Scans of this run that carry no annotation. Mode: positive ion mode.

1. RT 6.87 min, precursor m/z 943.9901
943.996 : 100, 941.599 : 32, 940.570 : 16,
825.411 : 16, 794.024 : 16, 655.372 : 15,
652.700 : 18, 508.728 : 15, 427.205 : 23,
307.261 : 15

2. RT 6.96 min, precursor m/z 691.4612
691.460 : 100, 689.502 : 2, 484.231 : 2,
483.223 : 5, 466.238 : 3, 465.217 : 17,
377.214 : 2, 269.248 : 3, 255.232 : 8,
103.073 : 2

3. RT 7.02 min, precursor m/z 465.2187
465.220 : 100, 403.274 : 54, 385.263 : 13,
369.308 : 12, 359.244 : 11, 289.205 : 14,
287.187 : 10, 271.197 : 16, 251.169 : 12,
223.063 : 11

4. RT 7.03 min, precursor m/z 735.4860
735.485 : 100, 706.875 : 2, 697.631 : 2,
675.429 : 2, 479.254 : 2, 465.221 : 3,
436.879 : 2, 392.243 : 2, 381.097 : 2,
254.064 : 2

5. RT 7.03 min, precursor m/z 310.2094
310.208 : 100, 274.180 : 30, 266.063 : 8,
238.108 : 11, 237.136 : 8, 228.105 : 8,
219.089 : 12, 201.114 : 13, 185.044 : 10,
180.071 : 9

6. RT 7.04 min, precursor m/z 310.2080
310.208 : 100, 297.090 : 7, 289.085 : 5,
275.183 : 6, 274.179 : 6, 273.963 : 6,
238.155 : 7, 208.121 : 5, 165.071 : 6,
125.098 : 6

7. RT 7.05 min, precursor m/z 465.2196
465.216 : 100, 403.271 : 25, 385.257 : 17,
369.302 : 22, 359.246 : 28, 316.227 : 14,
315.218 : 17, 269.246 : 15, 194.166 : 12,
109.102 : 13

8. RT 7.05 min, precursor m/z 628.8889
628.898 : 100, 626.402 : 22, 625.904 : 12,
584.357 : 10, 580.766 : 8, 548.335 : 8,
515.274 : 9, 465.730 : 9, 255.233 : 30,
177.117 : 9

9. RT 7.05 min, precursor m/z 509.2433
509.244 : 100, 498.492 : 11, 447.300 : 52,
430.291 : 19, 429.285 : 18, 409.346 : 10,
360.246 : 12, 359.248 : 16, 269.175 : 13,
253.184 : 16

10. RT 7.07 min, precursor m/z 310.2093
310.210 : 100, 291.146 : 7, 276.876 : 5,
274.182 : 15, 238.159 : 13, 219.090 : 5,
209.130 : 6, 202.119 : 5, 201.117 : 8,
166.097 : 7

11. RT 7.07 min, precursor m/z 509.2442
509.247 : 100, 447.302 : 15, 429.285 : 20,
403.268 : 11, 315.220 : 13, 310.208 : 11,
289.204 : 11, 271.196 : 24, 269.176 : 13,
253.183 : 17

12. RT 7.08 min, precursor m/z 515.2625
515.262 : 100, 513.355 : 4, 513.237 : 5,
436.365 : 5, 435.368 : 20, 326.107 : 4,
269.244 : 4, 239.147 : 5, 223.057 : 5,
177.111 : 4

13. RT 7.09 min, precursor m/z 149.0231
149.023 : 100, 112.964 : 11

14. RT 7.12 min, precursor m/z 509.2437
509.244 : 100, 507.495 : 10, 447.298 : 14,
429.284 : 9, 403.271 : 8, 359.242 : 7,
289.208 : 7, 271.196 : 13, 255.229 : 9,
253.183 : 9

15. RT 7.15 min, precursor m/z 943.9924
943.996 : 35, 941.642 : 100, 940.580 : 6,
690.937 : 5, 559.292 : 6, 473.317 : 6,
446.240 : 6, 386.273 : 5, 324.330 : 5,
255.237 : 13

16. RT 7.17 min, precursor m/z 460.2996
460.298 : 53, 458.327 : 26, 457.356 : 25,
445.248 : 18, 444.250 : 100, 437.224 : 16,
333.196 : 14, 283.266 : 59, 255.231 : 88,
133.088 : 17

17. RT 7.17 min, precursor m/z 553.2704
553.272 : 100, 551.410 : 7, 474.315 : 7,
473.314 : 28, 289.202 : 5, 284.266 : 14,
283.264 : 48, 271.199 : 6, 251.171 : 5,
119.088 : 5

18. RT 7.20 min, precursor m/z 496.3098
496.315 : 80, 494.234 : 24, 479.393 : 37,
454.544 : 35, 335.193 : 24, 311.295 : 24,
284.263 : 28, 256.233 : 24, 255.229 : 100,
133.085 : 47

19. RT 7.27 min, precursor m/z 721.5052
721.505 : 100, 701.103 : 13, 685.170 : 16,
677.403 : 17, 439.184 : 20, 395.163 : 12,
311.258 : 14, 293.146 : 14, 141.043 : 13,
140.033 : 11

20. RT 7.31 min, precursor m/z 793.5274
793.527 : 100, 764.462 : 9, 699.402 : 8,
695.476 : 9, 432.255 : 9, 355.236 : 9,
309.278 : 12, 177.106 : 9, 133.091 : 9,
131.110 : 11

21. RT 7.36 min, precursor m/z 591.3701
591.372 : 93, 589.423 : 60, 481.272 : 25,
451.263 : 35, 450.259 : 46, 416.348 : 25,
283.260 : 100, 177.114 : 25, 175.091 : 44,
145.122 : 43

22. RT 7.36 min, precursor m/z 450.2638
450.260 : 100, 448.264 : 6, 447.254 : 5,
436.369 : 19, 435.367 : 28, 339.244 : 5,
321.354 : 7, 309.334 : 5, 239.148 : 7,
133.085 : 6

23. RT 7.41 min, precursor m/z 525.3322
525.326 : 100, 523.367 : 32, 455.329 : 29,
421.191 : 25, 415.347 : 27, 407.852 : 24,
283.260 : 43, 271.128 : 30, 135.116 : 27,
97.064 : 26

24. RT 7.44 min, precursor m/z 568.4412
568.443 : 85, 551.410 : 4, 539.515 : 2,
257.242 : 3, 256.234 : 18, 255.232 : 100,
147.101 : 3, 103.073 : 3

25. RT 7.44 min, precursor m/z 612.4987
597.484 : 34, 596.485 : 29, 595.480 : 99,
309.282 : 44, 256.233 : 33, 255.232 : 94,
217.179 : 100, 163.139 : 63, 145.124 : 46,
133.088 : 46

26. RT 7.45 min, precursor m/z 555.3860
555.386 : 100, 480.283 : 11, 384.258 : 8,
309.280 : 10, 255.235 : 8, 225.160 : 9,
207.061 : 11, 177.114 : 16, 105.077 : 9,
99.117 : 10

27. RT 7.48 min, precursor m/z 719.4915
719.491 : 100, 717.957 : 4, 717.458 : 10,
716.953 : 7, 716.456 : 11, 715.655 : 3,
695.433 : 2, 355.206 : 2, 265.167 : 3,
89.060 : 2

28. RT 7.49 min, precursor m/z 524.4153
524.411 : 39, 507.378 : 5, 485.336 : 2,
344.222 : 2, 322.865 : 3, 303.107 : 2,
297.288 : 3, 256.235 : 12, 255.231 : 100,
207.015 : 2

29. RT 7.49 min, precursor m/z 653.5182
653.509 : 53, 348.282 : 19, 311.299 : 22,
289.240 : 20, 275.220 : 26, 217.177 : 21,
204.167 : 16, 203.164 : 100, 163.134 : 19,
131.109 : 34

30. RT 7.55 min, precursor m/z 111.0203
109.118 : 25, 97.020 : 29, 91.027 : 100

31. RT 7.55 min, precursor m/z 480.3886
480.394 : 77, 478.301 : 13, 461.884 : 10,
337.102 : 13, 309.279 : 14, 272.146 : 11,
267.265 : 11, 256.245 : 25, 255.233 : 100,
170.118 : 14

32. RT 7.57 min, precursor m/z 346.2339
346.237 : 100, 344.201 : 9, 323.741 : 12,
310.708 : 10, 310.212 : 30, 280.184 : 8,
274.179 : 11, 269.251 : 14, 243.164 : 10,
165.161 : 11

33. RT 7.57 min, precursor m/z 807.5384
807.544 : 100, 804.603 : 6, 630.386 : 4,
553.265 : 4, 429.241 : 3, 355.270 : 6,
325.076 : 3, 285.703 : 5, 193.124 : 4,
95.084 : 3

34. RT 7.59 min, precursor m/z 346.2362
346.235 : 100, 310.711 : 11, 310.221 : 13,
277.072 : 9, 269.252 : 19, 265.168 : 9,
229.151 : 12, 209.128 : 12, 131.003 : 12,
119.005 : 11

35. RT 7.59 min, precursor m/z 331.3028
331.301 : 100, 313.286 : 18, 295.197 : 8,
288.890 : 22, 191.049 : 20, 153.178 : 20,
149.103 : 23, 113.077 : 21, 85.105 : 24,
77.003 : 28

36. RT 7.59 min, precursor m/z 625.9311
625.935 : 100, 619.065 : 43, 572.724 : 48,
431.805 : 40, 357.343 : 41, 283.266 : 57,
188.102 : 54, 161.106 : 46, 133.084 : 81,
115.082 : 58

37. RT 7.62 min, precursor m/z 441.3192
441.314 : 100, 439.320 : 18, 438.539 : 6,
376.194 : 9, 329.791 : 12, 296.250 : 18,
231.044 : 13

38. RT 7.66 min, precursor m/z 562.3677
562.372 : 100, 560.420 : 10, 551.343 : 7,
530.327 : 8, 499.329 : 9, 496.818 : 7,
439.234 : 7, 243.130 : 8, 133.091 : 7,
102.068 : 8

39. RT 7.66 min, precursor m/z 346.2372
346.242 : 100, 313.148 : 8, 310.712 : 9,
310.213 : 12, 301.203 : 7, 283.265 : 24,
274.187 : 17, 273.164 : 7, 202.118 : 7,
182.102 : 11

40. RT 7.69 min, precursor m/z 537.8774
483.376 : 62, 439.158 : 99, 417.733 : 71,
311.309 : 66, 306.208 : 75, 281.297 : 77,
263.229 : 64, 237.096 : 83, 133.087 : 100,
99.139 : 71

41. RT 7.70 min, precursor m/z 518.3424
518.341 : 100, 516.357 : 15, 515.394 : 14,
499.017 : 14, 395.727 : 31, 395.218 : 14,
360.319 : 13, 283.262 : 16, 137.157 : 16,
133.089 : 14

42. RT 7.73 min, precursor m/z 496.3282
496.327 : 100, 379.148 : 49, 378.213 : 38,
373.713 : 79, 359.178 : 81, 347.836 : 51,
343.256 : 37, 337.204 : 56, 288.018 : 67,
119.089 : 72

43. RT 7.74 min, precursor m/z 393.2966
393.297 : 100, 391.334 : 6, 389.653 : 2,
347.176 : 5, 340.227 : 7, 328.237 : 7,
327.227 : 14, 270.062 : 7, 167.031 : 5

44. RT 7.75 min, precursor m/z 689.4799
689.480 : 100, 687.471 : 1, 561.103 : 1,
559.337 : 1, 558.731 : 1, 407.209 : 1,
380.185 : 1, 176.995 : 1, 133.082 : 1,
133.047 : 1

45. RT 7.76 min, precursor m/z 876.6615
876.670 : 100, 767.742 : 9, 715.434 : 9,
602.461 : 9, 503.325 : 10, 351.268 : 8,
339.221 : 10, 333.128 : 10, 133.089 : 23,
89.059 : 11

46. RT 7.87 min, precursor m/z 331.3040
331.305 : 100, 329.194 : 12, 317.850 : 13,
313.292 : 13, 311.289 : 13, 308.106 : 11,
269.149 : 12, 221.173 : 13, 210.149 : 15,
95.017 : 29

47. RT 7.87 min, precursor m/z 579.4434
579.450 : 14, 473.386 : 8, 425.157 : 6,
372.318 : 6, 372.286 : 6, 313.309 : 8,
312.298 : 12, 311.347 : 7, 311.294 : 100,
189.114 : 11

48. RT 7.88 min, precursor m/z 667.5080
601.421 : 27, 433.350 : 38, 379.306 : 27,
311.296 : 100, 289.237 : 74, 235.192 : 28,
218.178 : 32, 217.177 : 64, 145.122 : 74,
133.085 : 36

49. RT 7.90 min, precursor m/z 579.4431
579.445 : 21, 576.444 : 10, 559.408 : 6,
473.393 : 6, 429.363 : 7, 312.303 : 36,
311.364 : 5, 311.294 : 100, 190.115 : 6,
151.096 : 5

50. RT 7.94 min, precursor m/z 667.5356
667.533 : 44, 361.294 : 29, 307.249 : 16,
289.236 : 40, 283.268 : 13, 235.189 : 23,
217.179 : 38, 163.134 : 28, 145.122 : 100,
143.109 : 15

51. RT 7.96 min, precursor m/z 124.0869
124.087 : 100, 124.039 : 18, 123.973 : 4,
123.096 : 16

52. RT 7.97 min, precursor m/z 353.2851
332.299 : 65, 331.879 : 55, 331.305 : 100,
330.825 : 63, 314.865 : 91, 307.223 : 83,
284.908 : 62, 267.092 : 72, 222.906 : 72,
200.919 : 28

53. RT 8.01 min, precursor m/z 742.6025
742.604 : 100, 726.572 : 25, 725.585 : 77,
404.259 : 13, 347.285 : 18, 275.229 : 13,
203.161 : 17, 149.119 : 37, 145.121 : 24,
131.109 : 18

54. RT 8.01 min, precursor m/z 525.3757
525.372 : 100, 507.420 : 6, 487.758 : 6,
393.333 : 6, 392.316 : 6, 390.873 : 7,
272.897 : 5, 255.125 : 6, 190.904 : 6,
160.909 : 5

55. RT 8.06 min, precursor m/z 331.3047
331.301 : 100, 315.935 : 20, 313.288 : 36,
283.897 : 22, 271.228 : 30, 242.201 : 33,
205.013 : 30, 191.139 : 46, 165.094 : 21,
162.908 : 26

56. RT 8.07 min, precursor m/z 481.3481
481.351 : 100, 479.349 : 4, 410.117 : 18,
373.871 : 4, 360.888 : 5, 310.289 : 4,
282.283 : 3, 268.869 : 8, 244.936 : 6,
172.134 : 8

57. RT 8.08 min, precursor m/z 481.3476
481.350 : 100, 418.808 : 13, 410.787 : 21,
366.919 : 15, 285.178 : 13, 231.980 : 11,
229.110 : 18, 213.161 : 12, 165.061 : 19,
147.122 : 20

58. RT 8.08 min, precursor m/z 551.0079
538.485 : 33, 537.997 : 60, 536.987 : 100,
487.740 : 35, 481.925 : 31, 399.331 : 45,
341.177 : 30, 249.104 : 32, 242.857 : 30,
210.999 : 36

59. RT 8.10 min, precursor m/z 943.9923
943.993 : 100, 747.556 : 13, 676.693 : 8,
498.247 : 12, 447.279 : 10, 319.304 : 9,
214.095 : 8, 202.021 : 9, 188.096 : 10,
162.909 : 9

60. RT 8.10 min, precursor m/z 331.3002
331.299 : 100, 329.206 : 19, 313.287 : 16,
236.882 : 18, 181.920 : 24, 121.069 : 13

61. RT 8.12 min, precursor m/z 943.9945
943.989 : 100, 923.882 : 9, 778.696 : 10,
747.538 : 24, 652.645 : 11, 565.103 : 9,
534.467 : 11, 452.257 : 12, 312.920 : 11,
231.970 : 13

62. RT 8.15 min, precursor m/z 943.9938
943.989 : 100, 941.963 : 11, 913.559 : 6,
846.800 : 8, 773.620 : 6, 747.562 : 12,
736.616 : 7, 589.404 : 7, 320.864 : 7,
155.030 : 6

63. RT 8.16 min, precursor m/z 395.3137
395.310 : 100, 393.234 : 6, 393.209 : 6,
391.159 : 4, 384.807 : 3, 379.323 : 6,
357.195 : 4, 318.109 : 10, 253.892 : 9

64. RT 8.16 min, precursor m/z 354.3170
354.318 : 100, 349.316 : 33, 338.806 : 24,
334.833 : 18, 333.309 : 17, 332.302 : 14,
331.304 : 78, 326.876 : 14, 311.899 : 22,
99.060 : 13

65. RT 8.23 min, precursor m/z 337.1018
337.102 : 100, 335.253 : 22, 335.147 : 8,
294.144 : 11, 279.892 : 15, 231.094 : 12,
199.076 : 15, 178.948 : 5, 159.113 : 22

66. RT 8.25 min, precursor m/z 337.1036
337.105 : 100, 318.256 : 14, 294.871 : 9,
290.860 : 12, 277.862 : 4, 262.131 : 11,
145.991 : 9, 111.092 : 13

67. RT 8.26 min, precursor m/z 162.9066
162.910 : 100, 146.056 : 13

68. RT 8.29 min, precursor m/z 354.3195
354.323 : 100, 333.300 : 19, 332.302 : 33,
331.299 : 72, 313.314 : 20, 313.286 : 39,
234.199 : 15, 147.081 : 33, 117.072 : 24,
101.042 : 24

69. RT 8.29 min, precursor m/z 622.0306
620.246 : 100, 619.546 : 61, 575.658 : 54,
540.000 : 92, 498.948 : 91, 476.006 : 71,
463.182 : 51, 441.878 : 76, 329.965 : 54,
269.941 : 66

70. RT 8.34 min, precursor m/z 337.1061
337.104 : 100, 329.880 : 12, 321.310 : 5,
312.906 : 15, 275.120 : 5, 270.982 : 25,
135.117 : 11

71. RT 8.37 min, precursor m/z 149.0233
149.021 : 100, 116.974 : 23

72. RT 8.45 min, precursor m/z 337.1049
337.103 : 100, 335.250 : 11, 335.168 : 7,
329.891 : 9, 321.324 : 6, 294.250 : 12,
237.223 : 15, 171.065 : 6, 139.891 : 9

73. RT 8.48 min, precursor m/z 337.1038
337.101 : 100, 334.147 : 12, 321.312 : 10,
306.880 : 10, 223.196 : 11, 190.900 : 13,
165.086 : 16, 151.092 : 3, 128.103 : 4,
95.084 : 11

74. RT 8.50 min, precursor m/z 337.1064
337.106 : 100, 335.172 : 2, 265.723 : 4,
200.861 : 13, 115.076 : 12

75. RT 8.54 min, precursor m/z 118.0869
118.087 : 100, 88.002 : 13

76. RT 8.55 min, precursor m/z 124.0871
124.087 : 100, 124.037 : 7, 123.963 : 6,
123.093 : 11

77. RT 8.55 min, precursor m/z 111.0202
111.090 : 89, 111.058 : 48, 111.041 : 7,
110.098 : 30, 110.071 : 100

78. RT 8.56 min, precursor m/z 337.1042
337.104 : 100, 335.215 : 14, 335.166 : 16,
302.265 : 16, 277.875 : 17, 276.867 : 17,
276.834 : 21, 220.882 : 25, 162.908 : 15

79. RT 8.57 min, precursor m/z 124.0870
124.361 : 1, 124.087 : 100, 124.039 : 7,
123.090 : 10

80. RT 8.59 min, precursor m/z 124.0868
124.088 : 100, 124.038 : 4, 123.092 : 10

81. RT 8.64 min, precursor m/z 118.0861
118.084 : 100, 116.519 : 12

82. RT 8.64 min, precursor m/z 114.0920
114.091 : 100, 113.506 : 6, 113.070 : 17,
113.034 : 20

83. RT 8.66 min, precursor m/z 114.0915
114.090 : 100, 108.010 : 40

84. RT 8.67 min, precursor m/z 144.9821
144.982 : 75, 121.968 : 100

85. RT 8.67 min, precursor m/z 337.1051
337.106 : 100, 335.170 : 12, 315.744 : 14,
266.155 : 8, 190.896 : 8, 171.029 : 12,
162.902 : 9, 137.132 : 9, 125.022 : 13,
107.968 : 15

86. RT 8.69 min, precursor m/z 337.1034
337.107 : 100, 279.163 : 10, 275.244 : 19,
260.134 : 11, 135.119 : 13

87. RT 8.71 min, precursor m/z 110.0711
110.073 : 100, 108.516 : 97, 99.513 : 29

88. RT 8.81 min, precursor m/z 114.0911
114.091 : 100, 96.081 : 24

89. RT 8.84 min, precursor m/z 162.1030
162.106 : 99, 156.700 : 11, 153.098 : 100,
89.066 : 84

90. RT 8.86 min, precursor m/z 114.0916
114.115 : 7, 114.092 : 100, 113.075 : 11,
113.058 : 10

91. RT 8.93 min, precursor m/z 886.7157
886.717 : 100, 869.704 : 28, 793.036 : 9,
347.276 : 23, 293.227 : 22, 275.214 : 13,
203.163 : 14, 149.117 : 13, 145.121 : 18,
131.106 : 12

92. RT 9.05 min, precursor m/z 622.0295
622.033 : 100, 601.500 : 16, 453.741 : 20,
414.977 : 19, 360.257 : 17, 349.978 : 17,
303.828 : 17, 242.039 : 18, 210.920 : 18,
113.126 : 20

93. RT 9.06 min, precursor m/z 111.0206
111.114 : 21, 111.093 : 24, 111.067 : 100,
110.070 : 74

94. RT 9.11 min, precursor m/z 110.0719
110.071 : 100, 98.958 : 11

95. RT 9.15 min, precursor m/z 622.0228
622.030 : 100, 619.477 : 11, 540.025 : 11,
454.302 : 12, 354.933 : 13, 284.911 : 11,
221.132 : 12, 206.883 : 14, 165.942 : 12,
115.112 : 20

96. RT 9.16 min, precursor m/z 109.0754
109.077 : 100, 99.515 : 7

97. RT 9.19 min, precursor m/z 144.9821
144.985 : 78, 121.966 : 100

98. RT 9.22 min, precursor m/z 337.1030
337.105 : 100, 319.133 : 22, 260.076 : 18,
180.111 : 18, 151.096 : 25, 128.106 : 18

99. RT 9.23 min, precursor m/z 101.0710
101.071 : 100, 85.026 : 13

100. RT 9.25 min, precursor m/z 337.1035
337.103 : 100, 335.222 : 9, 321.237 : 7,
319.292 : 13, 309.100 : 16, 297.140 : 10,
271.155 : 18, 201.924 : 7, 97.064 : 15

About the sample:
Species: Homo sapiens
MS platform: maXis
Study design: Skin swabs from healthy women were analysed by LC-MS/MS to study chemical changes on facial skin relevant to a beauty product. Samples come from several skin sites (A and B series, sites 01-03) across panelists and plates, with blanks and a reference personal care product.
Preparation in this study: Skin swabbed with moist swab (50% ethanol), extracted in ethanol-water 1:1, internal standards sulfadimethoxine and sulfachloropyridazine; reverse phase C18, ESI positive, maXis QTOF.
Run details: extract: ethanol-water 1:1; clinical group: healthy; method: C18 reverse phase, ESI positive, maXis; material: facial skin swab
Study: Shiseido skin samples
Keywords: skin, beauty products
Accession: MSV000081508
